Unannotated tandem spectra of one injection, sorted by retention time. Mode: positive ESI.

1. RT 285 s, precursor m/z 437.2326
++ (10-50%): 90.9763 97.9948 114.1078 180.0110 227.0198 239.0995 266.1275 356.1219 396.8992
+++ (>50%): 437.2368

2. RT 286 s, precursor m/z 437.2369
+ (<10%): 158.9264 231.0359 242.1368 242.9665 289.0439 342.1552 352.0189
++ (10-50%): 110.0715 182.0893
+++ (>50%): 437.2364

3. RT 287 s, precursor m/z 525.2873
+ (<10%): 182.0518 269.1639 284.7176 290.0795 305.1769 327.2013 395.1787 436.0803
++ (10-50%): 331.2167
+++ (>50%): 525.2858

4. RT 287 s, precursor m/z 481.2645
+ (<10%): 334.1159
++ (10-50%): 105.8542 106.0649 129.1030 172.0977 231.0993 244.1671 248.8986 275.8887
+++ (>50%): 481.2619

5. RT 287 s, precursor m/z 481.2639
+ (<10%): 86.0601 165.9897 248.9676 277.0753 309.1310 317.1402 339.1342 360.7434
++ (10-50%): 425.1946
+++ (>50%): 481.2640

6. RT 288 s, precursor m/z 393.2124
++ (10-50%): 87.0421 125.0095 145.0450 149.0214 184.1309 194.9755 245.0718 279.9441 305.1214
+++ (>50%): 393.2081

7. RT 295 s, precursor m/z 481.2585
+ (<10%): 184.0713 234.9648 333.9446 452.2326
++ (10-50%): 110.0702 172.0973 254.0974 298.0993 431.0878
+++ (>50%): 481.2592

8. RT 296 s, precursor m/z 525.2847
+ (<10%): 172.0959 254.0971 311.1644 313.2205 356.0428 371.0494 423.4823 425.0300 455.2412
+++ (>50%): 525.2870

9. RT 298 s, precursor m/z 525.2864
+ (<10%): 252.7392
++ (10-50%): 190.0361 219.0435 315.3303 368.0363 375.9762 376.9482 411.0692 435.4121
+++ (>50%): 525.2874

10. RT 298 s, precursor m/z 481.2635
+ (<10%): 101.0626 116.0697 225.0892 249.1512 266.1374 367.6893
++ (10-50%): 203.1014 254.1022 326.3281
+++ (>50%): 481.2621

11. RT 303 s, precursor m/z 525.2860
+ (<10%): 120.0849 213.0917 252.1390 286.1076 374.9938 376.6855 428.5208
++ (10-50%): 172.0978 356.1331
+++ (>50%): 525.2881

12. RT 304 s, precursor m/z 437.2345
++ (10-50%): 106.0750 120.9862 158.0805 160.0911 186.1131 280.1639 304.9335 306.6855 397.1208
+++ (>50%): 437.2336

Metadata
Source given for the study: environmental samples
Instrument: maXis
Preparation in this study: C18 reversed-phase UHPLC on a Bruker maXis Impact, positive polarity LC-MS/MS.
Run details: setting: cave; material: bacterial isolate
Study: Cave Bacteria Metabolic Profiling
Accession: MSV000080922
